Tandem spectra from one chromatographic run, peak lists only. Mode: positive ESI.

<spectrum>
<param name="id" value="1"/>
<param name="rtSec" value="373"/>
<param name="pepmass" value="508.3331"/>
<mz_values>98.987 104.109 105.111 108.040 123.122 146.979 152.152 163.152 164.153 165.169 183.790 184.072 247.242 281.049 326.273 339.286 365.307 366.346 367.280 368.284 449.187 468.202</mz_values>
<intensity_values>133 216 101 93 90 82 83 86 85 95 85 999 112 87 86 383 112 87 229 130 93 135</intensity_values>
</spectrum>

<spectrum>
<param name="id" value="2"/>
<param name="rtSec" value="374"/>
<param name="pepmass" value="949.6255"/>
<mz_values>104.110 184.072 284.197 314.274 364.256 400.396 455.297 465.324 478.331 479.334 494.952 495.222 495.474 496.338 496.409 497.341 498.252 498.344 499.258 499.347 518.323 519.316</mz_values>
<intensity_values>88 425 38 30 33 31 27 29 54 35 28 27 34 999 50 508 76 28 31 27 44 43</intensity_values>
</spectrum>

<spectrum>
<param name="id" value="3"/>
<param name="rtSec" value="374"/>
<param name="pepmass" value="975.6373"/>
<mz_values>104.108 184.072 184.114 313.292 392.690 420.685 427.982 436.279 454.291 455.312 456.308 480.388 496.337 497.341 498.341 502.289 518.320 519.320 520.328 522.355 523.354 544.340</mz_values>
<intensity_values>107 465 79 64 67 79 66 80 548 97 99 72 999 304 80 69 324 319 137 656 256 151</intensity_values>
</spectrum>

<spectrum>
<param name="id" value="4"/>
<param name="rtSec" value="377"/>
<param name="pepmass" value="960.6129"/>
<mz_values>129.093 168.932 237.125 257.808 321.230 339.287 340.290 341.291 387.070 438.295 457.222 462.292 480.306 481.309 482.358 483.360 496.334 504.337 518.322 522.354 523.355 524.268</mz_values>
<intensity_values>53 53 62 55 53 891 125 71 54 83 67 75 999 269 198 82 76 60 58 154 58 58</intensity_values>
</spectrum>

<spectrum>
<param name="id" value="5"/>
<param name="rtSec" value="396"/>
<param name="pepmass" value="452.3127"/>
<mz_values>98.987 103.042 121.065 123.079 129.109 135.120 136.933 151.097 155.013 268.988 280.297 281.113 281.301 281.335 282.302 283.705 298.307 313.273 319.227 340.228 359.112 378.283</mz_values>
<intensity_values>63 69 71 66 61 71 65 66 59 75 999 69 307 82 59 60 205 96 73 63 60 156</intensity_values>
</spectrum>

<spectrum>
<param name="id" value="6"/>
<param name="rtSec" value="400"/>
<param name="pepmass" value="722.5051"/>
<mz_values>133.086 134.089 165.089 177.111 184.072 185.075 186.081 219.119 221.137 239.149 265.158 291.228 292.233 309.184 335.252 361.268 362.275 542.494 577.518 578.518 666.473 722.503</mz_values>
<intensity_values>521 113 118 440 999 256 123 112 139 97 152 314 178 95 103 220 110 91 132 99 143 125</intensity_values>
</spectrum>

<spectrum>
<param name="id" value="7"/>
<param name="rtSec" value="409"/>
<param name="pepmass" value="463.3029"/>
<mz_values>125.131 133.087 135.120 142.028 155.010 170.958 198.046 209.119 241.995 266.951 289.215 294.314 295.315 312.325 321.190 322.885 378.270 384.699 392.283 419.244 448.309 463.299</mz_values>
<intensity_values>31 36 29 109 67 29 35 31 34 34 37 999 98 195 29 31 29 35 87 33 40 541</intensity_values>
</spectrum>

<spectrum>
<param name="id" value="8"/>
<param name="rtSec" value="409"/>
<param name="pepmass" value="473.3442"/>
<mz_values>105.090 121.061 122.097 134.089 156.075 174.131 207.100 211.087 238.185 244.186 247.796 248.143 259.108 275.693 279.136 285.112 325.329 344.224 355.287 459.239 471.217 473.342</mz_values>
<intensity_values>67 70 87 75 68 71 100 73 80 84 68 71 79 75 70 67 72 87 83 83 81 999</intensity_values>
</spectrum>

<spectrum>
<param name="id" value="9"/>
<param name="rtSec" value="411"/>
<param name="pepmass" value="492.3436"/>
<mz_values>95.087 101.068 101.883 104.109 109.103 111.123 137.130 176.996 184.073 185.129 240.097 271.963 318.311 320.328 321.329 321.383 325.214 338.338 421.301 447.279 477.221 492.341</mz_values>
<intensity_values>109 129 122 250 122 110 104 102 318 119 173 107 180 999 275 109 105 223 107 257 117 139</intensity_values>
</spectrum>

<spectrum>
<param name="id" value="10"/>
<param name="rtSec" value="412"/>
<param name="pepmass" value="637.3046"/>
<mz_values>147.117 149.132 164.115 177.128 184.071 194.112 247.199 291.247 331.214 337.020 369.186 380.892 381.307 393.086 525.174 525.243 581.240 582.247 583.262 635.351 635.582 637.305</mz_values>
<intensity_values>122 120 138 118 206 138 120 138 124 145 124 142 128 208 308 124 999 190 163 126 145 262</intensity_values>
</spectrum>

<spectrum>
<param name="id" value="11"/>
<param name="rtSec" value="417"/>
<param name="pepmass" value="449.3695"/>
<mz_values>98.987 124.091 126.050 128.052 135.099 136.940 140.140 161.061 174.149 179.142 221.188 273.105 292.157 324.320 326.355 346.302 346.366 391.262 391.363 391.414 392.366 449.365</mz_values>
<intensity_values>122 192 367 139 146 139 128 164 243 126 130 128 122 298 157 290 188 155 999 157 166 141</intensity_values>
</spectrum>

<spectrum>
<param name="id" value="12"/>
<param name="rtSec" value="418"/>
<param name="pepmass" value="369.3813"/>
<mz_values>109.101 113.094 139.111 149.134 162.949 173.995 175.147 176.106 177.155 180.977 183.064 185.027 189.061 192.156 196.058 222.103 229.065 230.040 293.170 324.323 325.326 326.335</mz_values>
<intensity_values>92 66 58 83 66 71 92 64 59 78 65 60 104 76 62 69 75 60 62 999 150 121</intensity_values>
</spectrum>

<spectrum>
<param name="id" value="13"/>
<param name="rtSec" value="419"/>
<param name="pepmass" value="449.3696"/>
<mz_values>123.158 126.053 127.060 133.080 137.081 138.839 183.115 227.098 264.266 324.132 324.323 325.325 346.305 347.315 348.746 357.246 391.362 392.364 393.364 423.193 445.357 449.370</mz_values>
<intensity_values>133 520 118 105 118 130 118 101 93 103 225 284 458 252 105 101 999 202 156 99 124 223</intensity_values>
</spectrum>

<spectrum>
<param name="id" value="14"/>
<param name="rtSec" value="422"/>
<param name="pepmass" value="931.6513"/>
<mz_values>124.073 170.891 184.064 198.052 293.198 297.239 306.159 312.327 314.204 392.296 415.281 446.814 448.323 455.341 466.330 466.387 467.331 468.334 534.036 767.086 782.601 804.545</mz_values>
<intensity_values>47 41 80 72 42 79 37 92 43 39 40 47 57 46 999 76 285 101 41 44 44 39</intensity_values>
</spectrum>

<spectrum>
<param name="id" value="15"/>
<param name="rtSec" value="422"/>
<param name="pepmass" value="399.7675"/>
<mz_values>119.083 121.063 124.998 127.071 131.084 141.130 184.067 198.966 225.179 233.861 265.266 267.059 284.321 287.103 291.227 301.135 313.229 331.204 337.201 339.214 340.219 359.285</mz_values>
<intensity_values>337 343 366 424 383 354 615 343 366 494 343 360 412 348 343 465 563 523 999 900 401 372</intensity_values>
</spectrum>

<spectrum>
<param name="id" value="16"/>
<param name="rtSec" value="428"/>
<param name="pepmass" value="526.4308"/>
<mz_values>104.074 120.081 133.086 133.110 134.088 140.069 152.108 177.112 178.113 184.071 232.935 233.120 287.191 313.215 319.186 327.198 332.053 339.217 341.304 471.291 483.215 504.349</mz_values>
<intensity_values>74 64 999 116 176 71 57 489 106 237 78 67 57 62 67 228 68 133 118 61 63 71</intensity_values>
</spectrum>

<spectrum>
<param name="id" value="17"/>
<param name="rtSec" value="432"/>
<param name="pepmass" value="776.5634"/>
<mz_values>95.089 103.044 140.069 145.104 146.981 184.071 184.114 185.075 361.277 362.276 385.272 387.288 390.298 418.297 595.464 597.485 601.518 631.564 635.548 638.542 721.469 731.568</mz_values>
<intensity_values>87 112 299 87 150 999 102 88 271 124 534 268 244 131 90 130 109 102 103 113 169 91</intensity_values>
</spectrum>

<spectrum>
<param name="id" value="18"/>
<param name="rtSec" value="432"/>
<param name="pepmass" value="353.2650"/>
<mz_values>63.072 113.928 116.113 121.104 123.116 124.999 166.060 174.104 184.072 185.075 193.022 195.171 213.078 236.231 257.259 262.248 263.262 264.267 264.311 265.260 274.740 329.205</mz_values>
<intensity_values>117 123 126 108 117 256 143 135 999 240 110 123 159 106 137 205 139 280 121 139 161 168</intensity_values>
</spectrum>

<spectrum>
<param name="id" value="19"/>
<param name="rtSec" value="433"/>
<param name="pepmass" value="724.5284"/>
<mz_values>129.100 135.119 146.985 151.146 175.149 184.072 185.072 201.160 213.160 279.266 337.270 339.289 358.235 361.271 362.277 363.289 382.702 392.315 540.480 585.528 664.467 665.467</mz_values>
<intensity_values>91 146 120 93 91 999 206 109 94 127 323 277 93 379 116 104 106 142 245 223 111 123</intensity_values>
</spectrum>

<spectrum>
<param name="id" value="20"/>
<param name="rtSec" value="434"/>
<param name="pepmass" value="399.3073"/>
<mz_values>106.989 109.101 125.001 132.090 162.944 163.012 184.073 217.098 249.153 283.260 295.196 301.299 317.047 321.208 331.232 334.260 337.212 339.219 340.236 357.675 358.243 399.307</mz_values>
<intensity_values>64 63 62 60 64 63 84 64 64 103 75 65 73 87 67 65 208 147 62 64 70 999</intensity_values>
</spectrum>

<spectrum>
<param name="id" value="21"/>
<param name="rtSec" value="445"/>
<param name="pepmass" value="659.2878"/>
<mz_values>149.110 149.132 168.067 183.039 184.071 191.179 237.155 259.143 267.110 268.148 274.110 293.099 304.249 310.112 339.220 346.034 353.271 390.762 391.194 583.248 640.321 659.288</mz_values>
<intensity_values>133 133 206 128 228 128 140 128 154 142 171 142 157 138 128 130 133 130 150 150 147 999</intensity_values>
</spectrum>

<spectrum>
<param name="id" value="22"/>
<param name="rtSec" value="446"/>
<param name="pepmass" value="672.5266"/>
<mz_values>127.055 133.086 138.054 144.064 168.063 175.097 177.112 177.139 184.070 184.101 187.077 257.900 265.175 265.283 307.228 311.257 339.274 374.237 459.276 504.354 613.357 637.292</mz_values>
<intensity_values>105 950 297 131 101 105 427 99 999 126 133 101 101 221 107 133 99 126 253 102 118 104</intensity_values>
</spectrum>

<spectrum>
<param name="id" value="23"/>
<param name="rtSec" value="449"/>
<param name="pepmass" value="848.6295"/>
<mz_values>81.961 133.085 146.977 154.883 161.115 184.074 189.162 209.163 216.086 259.909 264.276 265.265 285.277 329.303 340.312 373.326 413.169 429.098 479.326 507.125 623.453 845.632</mz_values>
<intensity_values>132 192 108 114 176 999 123 160 97 119 99 105 105 119 110 101 114 108 106 110 110 103</intensity_values>
</spectrum>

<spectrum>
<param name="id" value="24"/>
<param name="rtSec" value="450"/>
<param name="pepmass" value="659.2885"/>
<mz_values>109.030 124.996 135.032 142.026 154.051 184.065 185.162 186.074 225.123 247.815 261.167 282.190 321.212 323.175 353.256 379.299 403.150 459.231 471.238 577.524 638.326 659.288</mz_values>
<intensity_values>143 175 136 149 183 146 143 141 141 143 175 141 146 156 159 196 154 175 143 138 154 999</intensity_values>
</spectrum>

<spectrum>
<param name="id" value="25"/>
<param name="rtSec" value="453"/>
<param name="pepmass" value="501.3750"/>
<mz_values>133.103 138.063 156.081 165.089 165.166 181.079 183.177 184.079 197.089 233.153 282.738 285.106 288.189 293.204 295.185 315.212 321.272 399.304 419.260 428.295 482.822 501.376</mz_values>
<intensity_values>93 51 80 61 87 72 60 52 72 63 75 54 77 59 50 60 52 61 47 56 87 999</intensity_values>
</spectrum>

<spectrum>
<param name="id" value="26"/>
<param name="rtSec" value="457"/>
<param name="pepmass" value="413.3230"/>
<mz_values>98.983 104.110 124.999 139.015 153.048 154.033 159.052 167.064 179.062 183.061 256.011 298.071 311.184 329.094 336.181 337.199 339.214 343.188 343.270 347.185 371.152 413.323</mz_values>
<intensity_values>83 94 99 89 199 78 128 106 86 116 131 78 126 106 78 96 166 88 86 86 96 999</intensity_values>
</spectrum>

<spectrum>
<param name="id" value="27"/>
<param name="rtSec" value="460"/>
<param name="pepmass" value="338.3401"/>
<mz_values>109.103 125.092 148.989 151.112 152.113 161.129 163.146 164.102 176.864 178.119 178.156 195.086 196.097 197.137 211.116 217.122 224.126 225.128 226.129 263.233 264.095 336.245</mz_values>
<intensity_values>121 106 133 112 127 129 110 120 114 112 139 172 112 108 120 112 999 141 120 118 112 362</intensity_values>
</spectrum>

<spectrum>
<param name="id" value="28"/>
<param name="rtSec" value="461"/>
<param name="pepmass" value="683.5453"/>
<mz_values>107.074 108.084 132.080 133.087 168.063 184.069 263.185 313.204 325.031 335.303 336.130 339.352 351.247 352.250 353.263 354.267 355.205 355.274 355.302 398.756 502.089 660.344</mz_values>
<intensity_values>83 91 72 120 88 237 77 99 72 80 79 98 265 117 999 295 95 123 91 95 80 70</intensity_values>
</spectrum>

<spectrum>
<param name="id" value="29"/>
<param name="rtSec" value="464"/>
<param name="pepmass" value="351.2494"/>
<mz_values>104.104 109.103 123.112 124.998 126.849 131.084 143.092 147.066 149.132 167.141 168.065 184.071 195.171 227.191 238.071 261.774 262.247 263.252 264.261 264.305 265.264 323.099</mz_values>
<intensity_values>98 76 117 207 62 125 176 90 78 72 109 999 115 92 100 105 103 94 150 98 121 66</intensity_values>
</spectrum>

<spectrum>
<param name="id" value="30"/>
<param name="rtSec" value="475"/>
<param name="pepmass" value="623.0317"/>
<mz_values>104.108 153.051 166.090 184.074 262.254 289.939 310.988 336.221 359.259 369.167 377.015 455.978 475.976 507.291 513.407 540.003 584.375 600.608 616.974 619.262 620.494 623.030</mz_values>
<intensity_values>247 222 308 288 206 222 243 214 230 263 263 465 222 243 239 707 226 292 218 230 243 999</intensity_values>
</spectrum>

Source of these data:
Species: Homo sapiens
Mass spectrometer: maXis
Preparation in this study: Sputum metabolites extracted with ethyl acetate and methanol; LC-MS/MS on a maXis qTOF; molecular networking in GNPS.
Clinical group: cystic fibrosis
Material: sputum
Data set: Rapid Response CF94
